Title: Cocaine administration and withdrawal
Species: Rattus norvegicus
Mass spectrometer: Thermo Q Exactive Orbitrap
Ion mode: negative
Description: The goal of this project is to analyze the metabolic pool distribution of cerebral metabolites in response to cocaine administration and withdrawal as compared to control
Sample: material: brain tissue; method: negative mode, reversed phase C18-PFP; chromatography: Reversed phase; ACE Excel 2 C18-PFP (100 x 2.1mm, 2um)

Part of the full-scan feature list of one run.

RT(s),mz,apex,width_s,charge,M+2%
318,471.4,1.4e4,3,-,-
318,583.5,1.0e4,4,1,-
318,756.6,1.0e4,2,-,-
318,337.3,8.3e3,2,-,-
318,418.3,6.7e3,3,-,-
319,896.1,3.1e4,7,-,-
319,822.4,2.9e4,3,-,-
319,916.3,2.1e4,3,-,-
319,615.1,2.0e4,3,-,-
319,828.7,1.9e4,2,-,-
319,361.3,1.8e4,2,-,-
319,264.3,1.7e4,4,-,-
319,482.3,1.6e4,2,-,-
319,284.3,1.3e4,4,-,-
319,933.6,1.3e4,3,-,-
319,744.4,1.2e4,2,-,-
319,856.3,1.2e4,5,-,-
319,498.4,1.2e4,3,-,-
319,461.7,1.1e4,4,-,-
319,974.1,1.0e4,4,-,-
319,508.5,9.8e3,3,-,-
319,818.6,9.6e3,3,-,-
319,468.6,9.5e3,3,-,-
319,405.4,8.8e3,6,-,-
319,640.5,8.1e3,3,-,-
319,927.4,7.7e3,4,-,-
319,893.2,3.1e4,4,-,-
319,456.3,3.1e4,1,-,-
319,495.3,3.0e4,1,-,-
319,658.0,2.3e4,3,-,-
319,289.4,2.0e4,2,-,-
319,528.9,1.9e4,4,-,-
319,826.1,1.9e4,2,-,-
319,749.4,1.9e4,2,-,-
319,257.3,1.8e4,4,-,-
319,891.2,1.8e4,4,-,-
319,343.2,1.7e4,5,-,-
319,791.1,1.6e4,2,-,-
319,497.4,1.5e4,3,-,-
319,95.0,1.5e4,2,-,-
